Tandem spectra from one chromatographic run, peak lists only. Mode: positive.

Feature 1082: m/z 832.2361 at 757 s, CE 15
m/z 106.0032 [0.067]; 147.0658 [0.103]; 207.0324 [0.146]; 221.0833 [0.333]; 222.0863 [0.062]; 266.9991 [0.304]; 267.9982 [0.074]; 281.0472 [0.206]; 281.0524 [0.488]; 282.0511 [0.188]; 295.1039 [0.060]; 326.9646 [0.126]; 341.0200 [0.241]; 342.0179 [0.060]; 355.0678 [1.000]; 356.0701 [0.362]; 357.0682 [0.130]; 401.9817 [0.057]; 415.0337 [0.060]; 429.0910 [0.110]; 503.1030 [0.052]; 832.2384 [0.116].

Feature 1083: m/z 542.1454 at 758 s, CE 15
m/z 130.0877 [0.037]; 140.0189 [0.065]; 159.0900 [0.034]; 165.1331 [0.034]; 175.1194 [0.028]; 186.0771 [0.058]; 213.1253 [0.049]; 216.1271 [0.032]; 229.1284 [0.029]; 251.0593 [0.031]; 267.7187 [0.049]; 339.0132 [0.029]; 388.1122 [0.035]; 419.2149 [0.035]; 421.2712 [0.043]; 483.1100 [0.074]; 484.1074 [0.032]; 496.8513 [0.042]; 501.9143 [0.044]; 534.6110 [0.050]; 540.1028 [0.038]; 542.1465 [1.000].

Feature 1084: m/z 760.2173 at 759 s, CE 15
m/z 147.0667 [0.390]; 207.0331 [0.251]; 208.0345 [0.156]; 221.0836 [0.445]; 281.0503 [1.000]; 282.0499 [0.644]; 283.0488 [0.428]; 284.0467 [0.147]; 326.9651 [0.173]; 328.9634 [0.161]; 341.0172 [0.428]; 342.0152 [0.472]; 343.0098 [0.147]; 355.0703 [0.217]; 356.0656 [0.145]; 417.0328 [0.125]; 429.0845 [0.128]; 430.0821 [0.123]; 431.0941 [0.137]; 504.1036 [0.141]; 505.1029 [0.135]; 760.2255 [0.175].

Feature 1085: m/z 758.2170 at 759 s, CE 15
m/z 147.0657 [0.218]; 207.0320 [0.128]; 221.0814 [0.148]; 221.0866 [0.153]; 222.0830 [0.054]; 266.9986 [0.135]; 281.0509 [1.000]; 282.0518 [0.281]; 283.0486 [0.073]; 324.9851 [0.043]; 326.9642 [0.233]; 341.0174 [0.304]; 342.0170 [0.129]; 343.0132 [0.065]; 355.0696 [0.169]; 415.0299 [0.092]; 416.0384 [0.044]; 429.0857 [0.125]; 430.0854 [0.050]; 503.1065 [0.202]; 504.1004 [0.073]; 758.2197 [0.113].

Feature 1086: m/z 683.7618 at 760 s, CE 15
m/z 147.0663 [0.265]; 207.0316 [0.287]; 208.0327 [0.115]; 221.0844 [0.440]; 266.9938 [0.134]; 267.0026 [0.214]; 281.0468 [0.172]; 281.0524 [0.108]; 324.9855 [0.132]; 341.0172 [1.000]; 342.0178 [0.343]; 343.0140 [0.150]; 355.0634 [0.175]; 355.0714 [0.318]; 356.0712 [0.208]; 400.9872 [0.151]; 429.0809 [0.232]; 429.0901 [0.250]; 430.0898 [0.284]; 431.0843 [0.168]; 581.6966 [0.152]; 654.7485 [0.124].

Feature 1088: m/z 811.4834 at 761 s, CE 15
m/z 101.9652 [0.504]; 110.9949 [0.444]; 120.0820 [1.000]; 125.1443 [0.545]; 127.0571 [0.559]; 129.1032 [0.499]; 169.0976 [0.542]; 180.9911 [0.775]; 256.1405 [0.556]; 278.7688 [0.642]; 644.3406 [0.545]; 656.4646 [0.545]; 736.8857 [0.781]; 737.0100 [0.504]; 761.0662 [0.490]; 761.3528 [0.455]; 764.9415 [0.722]; 768.5635 [0.504]; 773.0825 [0.479]; 788.4833 [0.590]; 807.8630 [0.538]; 809.4717 [0.732].

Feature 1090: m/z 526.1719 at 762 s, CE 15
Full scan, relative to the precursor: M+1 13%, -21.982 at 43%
m/z 115.0864 [0.031]; 152.0593 [0.046]; 203.0532 [0.037]; 285.2004 [0.034]; 305.0844 [0.164]; 334.6712 [0.033]; 347.0946 [0.385]; 348.0954 [0.065]; 351.9156 [0.044]; 364.1221 [0.037]; 365.1045 [0.347]; 407.1167 [0.093]; 467.1343 [0.988]; 468.1362 [0.166]; 469.1451 [0.044]; 482.2781 [0.037]; 509.1527 [0.052]; 526.1721 [1.000].

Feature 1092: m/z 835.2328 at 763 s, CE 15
m/z 221.0839 [0.569]; 222.0856 [0.306]; 223.0832 [0.364]; 266.9970 [0.246]; 268.9980 [0.227]; 281.0521 [0.614]; 282.0527 [0.318]; 283.0468 [0.323]; 343.0172 [0.424]; 355.0710 [0.666]; 356.0706 [1.000]; 357.0640 [0.376]; 357.0714 [0.434]; 358.0657 [0.465]; 730.7495 [0.251]; 739.0156 [0.290]; 750.6704 [0.205]; 826.5984 [0.339]; 830.4546 [0.367]; 831.2794 [0.256]; 831.8091 [0.201]; 835.2349 [0.207].

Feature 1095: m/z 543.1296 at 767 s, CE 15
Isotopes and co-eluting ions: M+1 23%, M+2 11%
m/z 100.9263 [0.058]; 125.0704 [0.025]; 125.0969 [0.027]; 129.1016 [0.061]; 199.1185 [0.029]; 234.8223 [0.049]; 242.0782 [0.036]; 260.0699 [0.025]; 264.1795 [0.030]; 280.7829 [0.044]; 309.6680 [0.030]; 338.9350 [0.067]; 383.2039 [0.029]; 393.0976 [0.033]; 399.6822 [0.024]; 436.7247 [0.024]; 445.8923 [0.029]; 448.3829 [0.028]; 450.1401 [0.025]; 536.8747 [0.045]; 540.2396 [0.040]; 543.1302 [1.000].

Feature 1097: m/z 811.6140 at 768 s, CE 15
m/z 120.0820 [1.000]; 126.0542 [0.576]; 129.1024 [0.306]; 212.1026 [0.332]; 600.6214 [0.298]; 620.3422 [0.385]; 647.7643 [0.303]; 678.0715 [0.354]; 682.7991 [0.340]; 686.2010 [0.275]; 704.1039 [0.437]; 719.7827 [0.306]; 738.5615 [0.286]; 756.3931 [0.488]; 778.8127 [0.286]; 787.5320 [0.434]; 797.2655 [0.462]; 797.7341 [0.360]; 803.4333 [0.544]; 803.6821 [0.383]; 803.9456 [0.318]; 809.4359 [0.397].

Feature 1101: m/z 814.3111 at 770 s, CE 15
m/z 120.0805 [0.807]; 129.1009 [1.000]; 401.2239 [0.333]; 483.2757 [0.323]; 686.7639 [0.301]; 702.3680 [0.394]; 720.3889 [0.326]; 725.9077 [0.333]; 731.9915 [0.427]; 737.5097 [0.322]; 737.8893 [0.330]; 761.5369 [0.380]; 763.3977 [0.319]; 773.5333 [0.312]; 779.9329 [0.369]; 787.8759 [0.305]; 795.3408 [0.330]; 798.5368 [0.427]; 802.4263 [0.376]; 808.9214 [0.387]; 810.8682 [0.391]; 811.4160 [0.302].

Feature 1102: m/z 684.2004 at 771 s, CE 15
m/z 147.0669 [0.272]; 207.0319 [0.260]; 221.0862 [0.451]; 222.0872 [0.096]; 266.9981 [0.240]; 281.0515 [0.308]; 282.0490 [0.091]; 324.9893 [0.133]; 341.0174 [1.000]; 342.0157 [0.196]; 343.0143 [0.153]; 355.0632 [0.074]; 355.0697 [0.172]; 356.0692 [0.134]; 357.0649 [0.069]; 400.9825 [0.071]; 401.0158 [0.069]; 429.0858 [0.518]; 430.0890 [0.200]; 431.0841 [0.102]; 572.7704 [0.070]; 684.1973 [0.175].

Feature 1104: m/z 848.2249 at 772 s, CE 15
m/z 215.1418 [0.583]; 245.1239 [0.573]; 256.9818 [0.466]; 603.8361 [0.439]; 708.7127 [0.493]; 766.1677 [0.421]; 782.1265 [0.670]; 802.7050 [0.557]; 815.7673 [0.534]; 816.8602 [0.516]; 821.4213 [0.425]; 822.1526 [0.855]; 825.7543 [0.602]; 827.2876 [1.000]; 830.2762 [0.529]; 838.3981 [0.416]; 839.4774 [0.521]; 842.9067 [0.430]; 844.0482 [0.452]; 845.0022 [0.434]; 845.9318 [0.403]; 846.5433 [0.480].

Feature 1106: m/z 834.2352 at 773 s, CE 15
m/z 109.9376 [0.194]; 147.0659 [0.292]; 173.9506 [0.143]; 177.9820 [0.154]; 207.0327 [0.160]; 221.0840 [0.342]; 223.0804 [0.142]; 266.9981 [0.471]; 267.9969 [0.202]; 281.0518 [1.000]; 282.0489 [0.271]; 283.0456 [0.360]; 341.0188 [0.328]; 355.0710 [0.830]; 356.0690 [0.637]; 357.0625 [0.356]; 357.0722 [0.296]; 416.0331 [0.175]; 799.0428 [0.188]; 826.2507 [0.183]; 834.2271 [0.156]; 834.2465 [0.137].

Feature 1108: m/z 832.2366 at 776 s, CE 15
m/z 147.0652 [0.159]; 149.0462 [0.084]; 207.0326 [0.134]; 221.0847 [0.516]; 222.0835 [0.085]; 266.9987 [0.321]; 268.9961 [0.055]; 281.0510 [0.707]; 282.0532 [0.200]; 326.9626 [0.149]; 328.9702 [0.061]; 341.0166 [0.221]; 342.0138 [0.101]; 343.0126 [0.116]; 355.0686 [1.000]; 356.0700 [0.459]; 357.0666 [0.245]; 415.0318 [0.076]; 416.0308 [0.063]; 429.0824 [0.090]; 585.9420 [0.063]; 832.2341 [0.130].

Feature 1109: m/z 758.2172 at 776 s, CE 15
m/z 147.0660 [0.219]; 149.0442 [0.099]; 207.0318 [0.195]; 221.0844 [0.331]; 266.9981 [0.117]; 281.0499 [1.000]; 282.0508 [0.274]; 283.0429 [0.086]; 299.0614 [0.078]; 324.9858 [0.091]; 326.9648 [0.160]; 341.0156 [0.457]; 342.0188 [0.177]; 343.0156 [0.072]; 355.0692 [0.231]; 415.0335 [0.168]; 416.0356 [0.091]; 429.0861 [0.193]; 430.0876 [0.077]; 503.1046 [0.180]; 504.1067 [0.069]; 758.2152 [0.102].

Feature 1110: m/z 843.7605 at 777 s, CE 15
m/z 101.0725 [0.723]; 120.0793 [0.838]; 195.0799 [0.570]; 413.1684 [0.528]; 414.3069 [0.634]; 580.0464 [0.493]; 587.8467 [0.613]; 650.3362 [0.521]; 747.9860 [0.641]; 749.2996 [0.528]; 749.8553 [0.616]; 755.3212 [0.683]; 774.1734 [0.486]; 775.3251 [0.500]; 783.6516 [0.556]; 789.3775 [0.641]; 812.1943 [0.542]; 825.1459 [0.570]; 830.7150 [1.000]; 838.8060 [0.669]; 839.3991 [0.690]; 841.4335 [0.662].

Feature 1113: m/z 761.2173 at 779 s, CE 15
m/z 126.0562 [0.191]; 147.0659 [0.542]; 149.0443 [0.150]; 208.0293 [0.201]; 221.0825 [0.291]; 223.0832 [0.239]; 266.9981 [0.372]; 267.9977 [0.181]; 281.0511 [0.915]; 282.0519 [0.938]; 283.0506 [1.000]; 326.9627 [0.163]; 341.0177 [0.708]; 342.0130 [0.402]; 343.0150 [0.448]; 356.0739 [0.222]; 357.0642 [0.185]; 417.0346 [0.373]; 429.0874 [0.271]; 539.5898 [0.148]; 749.7881 [0.197]; 761.2228 [0.212].

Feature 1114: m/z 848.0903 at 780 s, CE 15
m/z 138.0654 [0.618]; 199.0702 [0.588]; 231.1328 [0.576]; 569.7761 [0.691]; 702.3650 [0.642]; 703.9005 [0.800]; 712.1704 [0.649]; 733.2308 [0.540]; 745.3658 [0.551]; 753.3961 [0.570]; 771.5263 [0.582]; 774.8139 [0.764]; 775.1890 [1.000]; 816.1785 [0.533]; 816.2478 [0.873]; 826.3969 [0.600]; 829.0707 [0.679]; 829.1555 [0.691]; 829.8603 [0.545]; 838.5839 [0.588]; 844.1682 [0.618]; 844.2966 [0.879].

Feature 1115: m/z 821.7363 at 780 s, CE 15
m/z 200.1398 [0.528]; 265.7625 [0.351]; 620.7310 [0.654]; 652.8611 [0.355]; 673.6345 [0.538]; 680.5209 [0.369]; 685.7490 [0.477]; 707.1111 [0.486]; 725.2616 [0.383]; 764.5005 [0.967]; 767.0657 [0.355]; 774.2422 [0.509]; 784.5844 [0.612]; 785.6728 [0.533]; 785.7758 [1.000]; 787.2253 [0.378]; 792.2247 [0.458]; 801.6329 [0.514]; 813.6899 [0.402]; 814.0443 [0.491]; 814.1646 [0.355]; 819.2167 [0.584].

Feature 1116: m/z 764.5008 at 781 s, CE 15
m/z 110.0702 [0.319]; 115.0888 [0.504]; 120.0810 [0.362]; 132.0999 [0.304]; 184.9888 [0.527]; 192.1017 [0.286]; 195.1118 [0.335]; 201.1251 [0.290]; 259.9958 [0.335]; 283.0500 [0.288]; 461.1822 [0.321]; 505.2263 [0.442]; 532.7482 [0.397]; 665.8458 [0.527]; 676.2972 [0.321]; 689.1348 [0.473]; 708.4587 [0.339]; 741.6782 [1.000]; 745.3627 [0.362]; 752.7976 [0.313]; 756.2406 [0.487]; 761.2610 [0.536].

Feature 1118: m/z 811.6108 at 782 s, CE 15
m/z 120.0810 [0.669]; 129.1026 [1.000]; 150.0981 [0.401]; 157.8511 [0.435]; 159.0921 [0.470]; 166.0959 [0.450]; 168.1747 [0.426]; 168.8980 [0.444]; 244.0482 [0.444]; 638.1555 [0.604]; 656.0725 [0.646]; 696.9828 [0.420]; 719.8703 [0.441]; 761.1583 [0.936]; 761.6878 [0.471]; 764.8111 [0.423]; 789.5233 [0.562]; 790.1183 [0.453]; 791.7494 [0.428]; 793.3940 [0.407]; 799.9798 [0.513]; 804.8520 [0.540].

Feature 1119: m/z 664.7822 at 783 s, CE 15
m/z 144.0663 [0.045]; 147.0917 [1.000]; 148.0936 [0.116]; 162.0771 [0.045]; 359.0996 [0.302]; 360.1015 [0.061]; 383.1429 [0.073]; 456.7202 [0.152]; 457.2210 [0.143]; 490.2593 [0.053]; 495.2685 [0.066]; 496.2746 [0.051]; 497.2720 [0.070]; 563.8724 [0.058]; 567.8699 [0.049]; 608.3872 [0.052]; 614.2784 [0.050]; 635.7644 [0.300]; 636.2640 [0.073]; 636.2751 [0.184]; 650.9868 [0.044]; 651.5006 [0.046].

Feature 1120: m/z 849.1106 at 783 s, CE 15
m/z 120.0802 [0.683]; 129.1023 [0.726]; 154.1563 [0.486]; 251.1500 [0.514]; 556.5558 [0.601]; 605.6204 [0.596]; 614.3271 [0.475]; 705.1924 [1.000]; 706.9875 [0.661]; 720.0185 [0.830]; 739.2204 [0.678]; 739.2533 [0.579]; 785.3619 [0.574]; 788.1638 [0.612]; 801.2187 [0.825]; 805.7515 [0.475]; 815.0071 [0.885]; 823.0952 [0.661]; 829.4481 [0.650]; 830.4208 [0.574]; 834.9946 [0.852]; 847.3380 [0.557].

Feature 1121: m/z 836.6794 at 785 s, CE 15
m/z 120.0808 [0.374]; 222.0852 [0.574]; 283.0481 [1.000]; 357.0641 [0.490]; 369.6550 [0.392]; 463.7114 [0.396]; 489.2228 [0.388]; 634.8202 [0.388]; 715.3704 [0.583]; 729.1558 [0.410]; 757.7169 [0.410]; 761.4395 [0.512]; 763.0630 [0.570]; 781.9500 [0.419]; 787.9166 [0.543]; 791.2962 [0.597]; 791.4311 [0.476]; 803.2430 [0.543]; 805.0483 [0.441]; 805.4316 [0.388]; 819.2167 [0.543]; 831.1037 [0.428].

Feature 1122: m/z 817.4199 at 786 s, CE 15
m/z 102.0558 [0.439]; 120.0815 [0.611]; 129.1033 [0.556]; 172.1082 [0.457]; 183.1118 [0.385]; 217.1340 [0.462]; 552.5588 [0.389]; 601.7307 [0.367]; 629.3199 [0.389]; 651.7653 [0.426]; 726.6144 [0.380]; 751.4191 [0.480]; 762.7910 [0.426]; 785.4196 [0.430]; 785.6115 [0.367]; 785.9197 [0.448]; 786.8823 [0.462]; 798.4346 [0.380]; 800.3886 [0.394]; 812.4033 [0.398]; 814.4230 [0.439]; 817.4260 [1.000].

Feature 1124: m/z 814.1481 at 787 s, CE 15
m/z 105.0303 [0.844]; 106.9461 [0.523]; 120.0809 [0.896]; 132.9130 [0.519]; 169.1366 [0.750]; 265.1205 [0.616]; 278.2839 [0.767]; 347.0652 [0.558]; 377.0210 [0.732]; 385.8439 [0.782]; 704.4490 [0.848]; 746.3990 [0.573]; 746.6219 [0.643]; 764.5105 [1.000]; 765.3647 [0.600]; 773.1996 [0.581]; 784.0865 [0.573]; 798.1251 [0.689]; 798.3514 [0.782]; 803.9683 [0.523]; 804.0925 [0.678]; 808.8314 [0.740].

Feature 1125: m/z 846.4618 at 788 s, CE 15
m/z 110.0731 [0.170]; 169.0986 [0.146]; 600.7415 [0.260]; 654.1209 [0.153]; 656.5337 [0.198]; 705.7342 [0.270]; 712.0474 [0.185]; 763.0628 [0.166]; 769.4089 [0.263]; 779.8458 [0.185]; 780.1218 [0.198]; 787.9247 [0.171]; 790.5513 [0.140]; 799.1025 [0.150]; 807.1271 [0.255]; 807.2889 [0.157]; 807.4486 [0.151]; 816.9210 [0.185]; 830.1472 [0.148]; 839.7242 [0.152]; 840.3824 [0.193]; 846.4712 [1.000].

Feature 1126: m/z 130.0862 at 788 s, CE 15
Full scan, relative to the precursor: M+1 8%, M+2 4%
m/z 123.8546 [1.000].

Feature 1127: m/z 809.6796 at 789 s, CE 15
m/z 120.0806 [0.766]; 217.1338 [0.519]; 396.7211 [0.362]; 425.2323 [0.376]; 579.6158 [0.347]; 633.5870 [0.502]; 682.2338 [0.362]; 690.7653 [0.332]; 718.0117 [0.398]; 729.0917 [0.683]; 739.1401 [1.000]; 741.0479 [0.469]; 768.6875 [0.340]; 774.6924 [0.782]; 791.9070 [0.454]; 793.9591 [0.616]; 796.1729 [0.716]; 798.3970 [0.647]; 800.5598 [0.340]; 807.1197 [0.340]; 807.1592 [0.690]; 807.3758 [0.443].

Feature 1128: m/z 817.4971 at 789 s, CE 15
m/z 120.0792 [0.863]; 317.1938 [0.649]; 358.0269 [1.000]; 477.0207 [0.649]; 607.7864 [0.620]; 688.1272 [0.723]; 699.2131 [0.694]; 711.3019 [0.715]; 716.5773 [0.715]; 717.0407 [0.905]; 745.7464 [0.642]; 750.1530 [0.591]; 753.3546 [0.781]; 758.2173 [0.686]; 767.6672 [0.759]; 767.8584 [0.890]; 781.3734 [0.599]; 790.1212 [0.774]; 793.0309 [0.781]; 810.8293 [0.985]; 813.6951 [0.635]; 815.6092 [0.686].

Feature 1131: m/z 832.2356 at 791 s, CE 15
m/z 147.0645 [0.163]; 147.0682 [0.104]; 207.0322 [0.184]; 221.0836 [0.520]; 266.9972 [0.258]; 267.9980 [0.127]; 281.0509 [0.683]; 282.0521 [0.103]; 283.0470 [0.074]; 326.9644 [0.144]; 341.0181 [0.325]; 342.0150 [0.084]; 355.0690 [1.000]; 356.0663 [0.226]; 356.0767 [0.181]; 357.0683 [0.150]; 400.9809 [0.112]; 415.0371 [0.128]; 429.0869 [0.154]; 829.9197 [0.138]; 832.2243 [0.077]; 832.2403 [0.210].

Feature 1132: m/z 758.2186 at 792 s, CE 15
m/z 147.0662 [0.207]; 149.0447 [0.059]; 207.0320 [0.202]; 221.0846 [0.268]; 266.9984 [0.155]; 281.0510 [1.000]; 282.0502 [0.189]; 283.0543 [0.052]; 324.9866 [0.065]; 326.9669 [0.068]; 341.0179 [0.519]; 342.0151 [0.053]; 342.0232 [0.095]; 355.0681 [0.194]; 356.0710 [0.070]; 415.0357 [0.149]; 416.0331 [0.065]; 417.0321 [0.056]; 429.0847 [0.087]; 503.1039 [0.117]; 674.3452 [0.049]; 758.2167 [0.145].

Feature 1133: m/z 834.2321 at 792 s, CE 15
m/z 147.0657 [0.335]; 221.0848 [0.535]; 222.0873 [0.228]; 266.9998 [0.378]; 267.9991 [0.125]; 281.0500 [0.753]; 282.0471 [0.250]; 282.0544 [0.261]; 283.0514 [0.294]; 326.9629 [0.218]; 341.0169 [0.223]; 355.0683 [1.000]; 356.0694 [0.470]; 357.0651 [0.415]; 358.0655 [0.128]; 367.1944 [0.114]; 416.0348 [0.119]; 429.0895 [0.111]; 621.3505 [0.123]; 770.6343 [0.132]; 793.5417 [0.234]; 834.2397 [0.360].

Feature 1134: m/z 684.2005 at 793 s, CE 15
m/z 147.0655 [0.180]; 149.0470 [0.090]; 207.0323 [0.394]; 208.0337 [0.080]; 221.0856 [0.500]; 222.0833 [0.077]; 266.9975 [0.340]; 281.0520 [0.240]; 282.0491 [0.076]; 324.9874 [0.150]; 341.0168 [1.000]; 342.0157 [0.241]; 342.0229 [0.082]; 343.0155 [0.221]; 355.0677 [0.311]; 356.0687 [0.172]; 400.9820 [0.104]; 429.0832 [0.406]; 429.0940 [0.334]; 430.0877 [0.232]; 431.0912 [0.194]; 684.1947 [0.146].

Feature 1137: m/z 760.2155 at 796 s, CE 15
m/z 147.0665 [0.342]; 207.0330 [0.406]; 208.0335 [0.138]; 221.0842 [0.517]; 222.0849 [0.192]; 223.0820 [0.292]; 266.9969 [0.188]; 281.0467 [0.421]; 281.0536 [0.964]; 282.0505 [0.794]; 282.0568 [0.249]; 283.0480 [1.000]; 284.0478 [0.247]; 341.0171 [0.692]; 342.0179 [0.385]; 343.0139 [0.472]; 355.0721 [0.224]; 356.0734 [0.174]; 357.0690 [0.176]; 416.0396 [0.172]; 431.0849 [0.153]; 760.2130 [0.490].

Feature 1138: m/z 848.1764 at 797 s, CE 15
m/z 387.7935 [0.635]; 619.2834 [0.651]; 675.3345 [0.648]; 706.5076 [0.532]; 718.6476 [0.502]; 760.3746 [0.966]; 790.5648 [1.000]; 790.9766 [0.931]; 798.1876 [0.687]; 801.7806 [0.515]; 802.2809 [0.494]; 802.6793 [0.940]; 807.0023 [0.575]; 815.5371 [0.601]; 817.8285 [0.712]; 822.3797 [0.489]; 824.7291 [0.609]; 829.5752 [0.580]; 830.1376 [0.597]; 843.2557 [0.811]; 845.9954 [0.506]; 846.4790 [0.666].

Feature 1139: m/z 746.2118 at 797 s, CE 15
m/z 102.0549 [0.411]; 120.0824 [0.584]; 129.1024 [0.976]; 136.0752 [0.751]; 169.1351 [0.842]; 226.1157 [0.598]; 421.4004 [0.402]; 600.2925 [0.469]; 624.3479 [0.531]; 630.3401 [0.790]; 634.9191 [0.455]; 676.5703 [0.507]; 677.5091 [0.388]; 686.5706 [0.354]; 686.7844 [1.000]; 687.3783 [0.934]; 689.3528 [0.354]; 693.9598 [0.603]; 708.3737 [0.378]; 709.3970 [0.502]; 721.1799 [0.402]; 735.1465 [0.455].

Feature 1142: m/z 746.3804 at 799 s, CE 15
m/z 100.0153 [0.885]; 100.9645 [0.444]; 114.8595 [0.834]; 120.0799 [0.614]; 126.0818 [0.422]; 126.1456 [0.653]; 129.1022 [1.000]; 133.1385 [0.415]; 160.1341 [0.430]; 185.1999 [0.458]; 186.9870 [0.942]; 202.0105 [0.752]; 219.9966 [0.588]; 233.0161 [0.484]; 238.1948 [0.426]; 306.1321 [0.560]; 325.8922 [0.628]; 616.6316 [0.466]; 654.7709 [0.444]; 686.5732 [0.892]; 720.2070 [0.488]; 727.0210 [0.874].

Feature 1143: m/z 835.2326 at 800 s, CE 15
m/z 127.9675 [0.173]; 129.1034 [0.262]; 147.0656 [0.191]; 207.0325 [0.455]; 221.0838 [0.906]; 222.0832 [0.390]; 266.9999 [0.548]; 269.0002 [0.177]; 281.0513 [1.000]; 282.0517 [0.508]; 283.0486 [0.461]; 341.0142 [0.300]; 343.0159 [0.201]; 355.0685 [0.748]; 356.0715 [0.940]; 357.0683 [0.652]; 358.0700 [0.211]; 359.0657 [0.173]; 610.0649 [0.229]; 737.4905 [0.175]; 797.9814 [0.239]; 830.5785 [0.240].

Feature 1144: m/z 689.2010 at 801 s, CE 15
m/z 104.0375 [0.075]; 136.0751 [0.078]; 262.0757 [0.070]; 283.0468 [0.086]; 347.0972 [0.127]; 372.0533 [0.073]; 449.8117 [0.070]; 509.1473 [0.062]; 527.1532 [0.062]; 527.1621 [0.073]; 528.1585 [0.073]; 538.5012 [0.079]; 560.7336 [0.061]; 609.8244 [0.066]; 620.5493 [0.088]; 627.2765 [0.064]; 627.5629 [0.098]; 629.1833 [0.158]; 652.8282 [0.066]; 654.1981 [0.078]; 679.8830 [0.061]; 689.2092 [1.000].

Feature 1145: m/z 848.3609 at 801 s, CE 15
m/z 120.0809 [0.526]; 173.1276 [0.379]; 323.1358 [0.419]; 451.9505 [0.408]; 694.0662 [0.515]; 705.1365 [0.526]; 705.8453 [0.440]; 764.5959 [0.573]; 780.8331 [0.436]; 782.8676 [0.390]; 796.2582 [0.436]; 801.9160 [0.549]; 803.1603 [0.458]; 806.9885 [0.619]; 807.2982 [0.401]; 807.4078 [0.640]; 810.0811 [0.640]; 817.4034 [1.000]; 822.4570 [0.436]; 830.4269 [0.419]; 842.1683 [0.454]; 848.3691 [0.438].

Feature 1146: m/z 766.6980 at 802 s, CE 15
m/z 110.0713 [0.670]; 199.1164 [0.349]; 213.0873 [0.413]; 327.1559 [0.390]; 328.8382 [1.000]; 464.1833 [0.353]; 532.8913 [0.587]; 556.9597 [0.316]; 600.3561 [0.440]; 665.9959 [0.399]; 685.9807 [0.628]; 689.5974 [0.399]; 694.6849 [0.362]; 695.3488 [0.330]; 705.7518 [0.674]; 716.6952 [0.555]; 722.0437 [0.560]; 725.5602 [0.358]; 745.8364 [0.345]; 749.1921 [0.335]; 750.7004 [0.542]; 757.3862 [0.312].

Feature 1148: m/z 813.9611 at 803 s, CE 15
m/z 100.0597 [0.482]; 118.0953 [0.428]; 120.0794 [0.472]; 122.0434 [0.880]; 129.1016 [0.656]; 137.1261 [0.447]; 158.2029 [0.466]; 196.1841 [0.450]; 321.7512 [0.548]; 466.1994 [0.600]; 640.3632 [0.420]; 648.3276 [0.466]; 699.4835 [0.463]; 711.7762 [0.419]; 765.3762 [0.551]; 776.5001 [0.455]; 778.6008 [0.529]; 786.1082 [0.406]; 804.1595 [0.553]; 809.4483 [0.532]; 811.2828 [0.649]; 813.9717 [1.000].

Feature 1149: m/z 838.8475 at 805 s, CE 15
m/z 110.0701 [0.793]; 120.0827 [0.648]; 141.1031 [0.577]; 155.0800 [0.769]; 221.1041 [0.564]; 398.3264 [0.583]; 528.3668 [0.647]; 593.8561 [0.680]; 648.6834 [0.763]; 705.1855 [1.000]; 709.2838 [0.680]; 710.0549 [0.641]; 711.7617 [0.865]; 739.8193 [0.686]; 741.1614 [0.660]; 743.7966 [0.609]; 765.3351 [0.955]; 769.3727 [0.628]; 786.3970 [0.590]; 811.1049 [0.930]; 836.2031 [0.622]; 837.1863 [0.570].

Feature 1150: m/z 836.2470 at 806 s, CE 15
m/z 129.1021 [0.404]; 136.0754 [0.323]; 174.0537 [0.298]; 183.1511 [0.336]; 209.0344 [0.343]; 221.0853 [0.391]; 268.9955 [0.410]; 281.0533 [0.569]; 356.0703 [0.307]; 357.0682 [1.000]; 358.0681 [0.936]; 579.2712 [0.352]; 664.0927 [0.442]; 690.6789 [0.330]; 763.1713 [0.499]; 785.8573 [0.320]; 792.4274 [0.349]; 798.0055 [0.295]; 824.8263 [0.304]; 826.4163 [0.542]; 830.1675 [0.311]; 832.6742 [0.292].

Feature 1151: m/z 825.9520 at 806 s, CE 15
m/z 167.0804 [0.424]; 581.7722 [0.457]; 604.2278 [0.467]; 629.3480 [0.400]; 632.3167 [0.662]; 657.9234 [0.457]; 664.3267 [0.491]; 695.3479 [0.591]; 708.9347 [0.396]; 716.9786 [0.448]; 733.1235 [0.543]; 735.6095 [0.396]; 739.4072 [0.405]; 765.5944 [0.495]; 774.1243 [0.529]; 778.3986 [0.443]; 781.2089 [0.410]; 805.6301 [0.624]; 814.7008 [0.453]; 821.4012 [0.476]; 822.0059 [0.543]; 824.4186 [1.000].

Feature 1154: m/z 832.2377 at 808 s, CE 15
m/z 147.0664 [0.240]; 207.0326 [0.187]; 221.0851 [0.449]; 222.0849 [0.088]; 224.1979 [0.085]; 265.0233 [0.080]; 266.9996 [0.298]; 281.0507 [0.540]; 282.0533 [0.208]; 283.0484 [0.123]; 341.0174 [0.331]; 342.0147 [0.084]; 355.0692 [1.000]; 356.0693 [0.388]; 357.0623 [0.163]; 400.9814 [0.098]; 415.0348 [0.090]; 503.1068 [0.115]; 809.3068 [0.081]; 822.1346 [0.084]; 825.3972 [0.097]; 832.2412 [0.141].

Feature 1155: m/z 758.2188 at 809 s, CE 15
m/z 147.0666 [0.183]; 149.0445 [0.082]; 207.0325 [0.303]; 221.0846 [0.220]; 222.0844 [0.076]; 266.9975 [0.164]; 281.0502 [1.000]; 282.0523 [0.237]; 283.0495 [0.161]; 326.9637 [0.193]; 341.0164 [0.489]; 342.0147 [0.091]; 342.0214 [0.105]; 343.0155 [0.072]; 355.0700 [0.203]; 356.0687 [0.072]; 415.0358 [0.209]; 416.0358 [0.062]; 429.0859 [0.189]; 503.1034 [0.109]; 504.1050 [0.081]; 758.2281 [0.111].

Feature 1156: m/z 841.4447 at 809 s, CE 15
m/z 110.0714 [0.805]; 111.0689 [0.550]; 120.0830 [0.551]; 589.7643 [0.703]; 713.6376 [0.576]; 720.8391 [0.576]; 732.1215 [0.868]; 755.3702 [0.541]; 755.3846 [0.636]; 771.5688 [0.790]; 777.8906 [0.629]; 778.4384 [0.594]; 808.6233 [0.590]; 809.0457 [0.692]; 813.5341 [0.634]; 818.7967 [0.780]; 822.5265 [0.590]; 825.1882 [0.600]; 830.0017 [1.000]; 836.9272 [0.772]; 838.0574 [0.580]; 839.8961 [0.605].

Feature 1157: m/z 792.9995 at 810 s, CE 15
m/z 110.0698 [0.515]; 115.0870 [0.463]; 129.1012 [0.524]; 136.0788 [0.510]; 366.2281 [0.715]; 682.5507 [0.572]; 706.2046 [0.732]; 731.8968 [0.593]; 733.6744 [0.567]; 735.7488 [0.732]; 744.5731 [0.862]; 771.4227 [0.835]; 773.9039 [1.000]; 777.0910 [0.879]; 777.3712 [0.533]; 784.6548 [0.693]; 787.3970 [0.628]; 788.2499 [0.970]; 788.5320 [0.507]; 789.5880 [0.909]; 790.1838 [0.494]; 792.9934 [0.813].

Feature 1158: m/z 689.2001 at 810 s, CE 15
m/z 129.1025 [0.155]; 347.0966 [0.126]; 365.1063 [0.082]; 429.9142 [0.065]; 454.2639 [0.058]; 509.1397 [0.056]; 509.1521 [0.064]; 527.1541 [0.151]; 578.4323 [0.058]; 590.1232 [0.068]; 602.3334 [0.056]; 603.7426 [0.056]; 616.0521 [0.060]; 629.1924 [0.068]; 630.1927 [0.156]; 630.3228 [0.060]; 652.3015 [0.093]; 657.7799 [0.109]; 669.2082 [0.065]; 682.7595 [0.065]; 683.6092 [0.079]; 689.2069 [1.000].

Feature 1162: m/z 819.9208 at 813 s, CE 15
m/z 129.1007 [0.757]; 136.0762 [0.496]; 156.0849 [0.425]; 617.3067 [0.458]; 641.8475 [0.397]; 682.7694 [0.664]; 721.5096 [0.385]; 735.1673 [0.846]; 744.9783 [0.943]; 769.2807 [0.705]; 769.9252 [0.502]; 778.3760 [0.478]; 779.9999 [0.393]; 781.1996 [0.413]; 792.1539 [0.470]; 804.5726 [0.482]; 810.3004 [0.518]; 811.7894 [0.454]; 814.2646 [1.000]; 815.9183 [0.502]; 817.1753 [0.482]; 818.2971 [0.575].

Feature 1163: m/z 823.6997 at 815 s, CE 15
m/z 110.0709 [0.926]; 120.0850 [0.551]; 129.1021 [1.000]; 398.2479 [0.470]; 407.2073 [0.562]; 547.9428 [0.491]; 569.3026 [0.623]; 602.9419 [0.415]; 611.8020 [0.531]; 627.7233 [0.718]; 651.4325 [0.491]; 676.7748 [0.920]; 692.0775 [0.470]; 697.2080 [0.541]; 700.3622 [0.470]; 732.7645 [0.410]; 739.6041 [0.688]; 793.1356 [0.430]; 798.3701 [0.567]; 802.4022 [0.410]; 820.9274 [0.729]; 822.0869 [0.440].

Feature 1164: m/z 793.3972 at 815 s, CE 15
m/z 155.0811 [0.333]; 564.5613 [0.224]; 673.7004 [0.195]; 692.9380 [0.254]; 700.9490 [0.188]; 737.1387 [0.183]; 738.0115 [0.225]; 740.3725 [0.232]; 743.7521 [0.191]; 752.0302 [0.181]; 760.1615 [0.261]; 770.3731 [0.183]; 773.6293 [0.174]; 778.3885 [0.167]; 786.0422 [0.215]; 789.5774 [0.210]; 789.7968 [0.461]; 789.9941 [0.236]; 790.5994 [0.239]; 791.5544 [0.232]; 793.3860 [0.683]; 793.4044 [1.000].

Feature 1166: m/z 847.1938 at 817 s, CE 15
m/z 102.9429 [0.456]; 104.9342 [0.450]; 110.0711 [0.445]; 120.9141 [0.698]; 129.1027 [0.536]; 130.9166 [0.439]; 149.0663 [0.601]; 156.9986 [0.615]; 292.1940 [0.445]; 504.3018 [0.470]; 671.8043 [0.566]; 700.1618 [0.392]; 785.7616 [0.548]; 793.1763 [0.466]; 810.8128 [0.615]; 831.1703 [0.388]; 832.3698 [0.777]; 837.1343 [0.839]; 838.4082 [0.397]; 841.4066 [0.454]; 842.2410 [0.466]; 842.3606 [1.000].

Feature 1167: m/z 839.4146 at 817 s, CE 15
m/z 129.1030 [1.000]; 136.0747 [0.288]; 650.0000 [0.460]; 672.7943 [0.299]; 694.8438 [0.299]; 740.1287 [0.359]; 756.3365 [0.421]; 765.3101 [0.787]; 780.8473 [0.426]; 784.2383 [0.364]; 793.1354 [0.655]; 801.3004 [0.566]; 803.1694 [0.478]; 804.4242 [0.344]; 812.6368 [0.381]; 817.4168 [0.416]; 827.7234 [0.408]; 829.1011 [0.349]; 833.3605 [0.445]; 834.0085 [0.309]; 839.4113 [0.337]; 839.4258 [0.393].

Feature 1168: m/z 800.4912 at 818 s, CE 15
m/z 110.0715 [0.640]; 181.1066 [0.271]; 228.9090 [0.454]; 333.9013 [0.385]; 361.2876 [0.343]; 518.7389 [0.300]; 660.6562 [0.380]; 666.2127 [0.337]; 668.9583 [0.290]; 700.4349 [0.266]; 700.7550 [1.000]; 724.5773 [0.365]; 725.2717 [0.303]; 731.8591 [0.486]; 742.1834 [0.290]; 743.7939 [0.444]; 747.2490 [0.357]; 771.5588 [0.449]; 780.9952 [0.328]; 790.3926 [0.399]; 792.9241 [0.377]; 798.7535 [0.519].

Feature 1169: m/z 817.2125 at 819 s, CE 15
m/z 101.0702 [0.665]; 110.0711 [0.929]; 217.1359 [0.481]; 265.8763 [0.691]; 592.9350 [0.428]; 621.6692 [0.487]; 679.5645 [0.454]; 697.5195 [0.691]; 726.9444 [1.000]; 748.3549 [0.468]; 759.0341 [0.613]; 767.4219 [0.442]; 770.7006 [0.550]; 776.0355 [0.480]; 776.5759 [0.461]; 778.6630 [0.502]; 787.3972 [0.431]; 789.0555 [0.572]; 799.4075 [0.446]; 801.7947 [0.431]; 801.8832 [0.506]; 815.3366 [0.513].

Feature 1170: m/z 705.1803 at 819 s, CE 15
m/z 153.0659 [0.015]; 347.3952 [0.023]; 473.2337 [0.017]; 533.2700 [0.015]; 578.2717 [0.016]; 619.6343 [0.018]; 620.3386 [0.021]; 624.6435 [0.022]; 625.3539 [0.018]; 644.6754 [0.017]; 645.1605 [0.040]; 645.1769 [0.015]; 646.1611 [0.025]; 650.0814 [0.022]; 660.1055 [0.026]; 665.0955 [0.019]; 679.3594 [0.023]; 683.3862 [0.017]; 684.3951 [0.032]; 701.3698 [0.022]; 703.3152 [0.017]; 705.1848 [1.000].

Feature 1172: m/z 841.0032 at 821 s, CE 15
m/z 104.0955 [0.333]; 110.0720 [0.493]; 110.9036 [0.377]; 136.0768 [0.393]; 136.8746 [0.471]; 137.0779 [0.437]; 145.0453 [0.555]; 170.9567 [0.329]; 273.9720 [0.357]; 274.0954 [0.471]; 284.1764 [0.353]; 510.5999 [0.869]; 751.8969 [0.355]; 768.0394 [0.340]; 780.4656 [0.329]; 783.4026 [0.410]; 796.9255 [0.754]; 815.4703 [0.735]; 815.5363 [1.000]; 816.7491 [0.478]; 832.8374 [0.406]; 835.2117 [0.463].

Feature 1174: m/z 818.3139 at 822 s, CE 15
m/z 120.0809 [0.448]; 129.1035 [0.620]; 585.0408 [0.427]; 616.1151 [0.746]; 660.8155 [0.427]; 674.8262 [1.000]; 695.0212 [0.742]; 708.5662 [0.524]; 713.2947 [0.464]; 719.7379 [0.460]; 720.4005 [0.686]; 723.2366 [0.742]; 749.9393 [0.439]; 752.1224 [0.427]; 760.6014 [0.411]; 769.3973 [0.456]; 771.8657 [0.480]; 803.8943 [0.466]; 810.8829 [0.500]; 812.3518 [0.464]; 814.4195 [0.419]; 816.7338 [0.508].

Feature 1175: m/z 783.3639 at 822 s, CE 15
m/z 129.1025 [0.658]; 136.0611 [0.503]; 184.0737 [0.585]; 224.1069 [0.364]; 235.1167 [0.378]; 583.2733 [0.364]; 662.3215 [0.364]; 663.2598 [0.396]; 681.0786 [0.438]; 710.9626 [0.431]; 721.5242 [0.459]; 726.3640 [0.742]; 731.3638 [0.467]; 731.8375 [0.735]; 732.4890 [0.456]; 736.7709 [0.445]; 756.3158 [1.000]; 763.3405 [0.367]; 770.1426 [0.445]; 771.1263 [0.364]; 777.6622 [0.456]; 783.3727 [0.367].

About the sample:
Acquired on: Waters SYNAPT G2-S
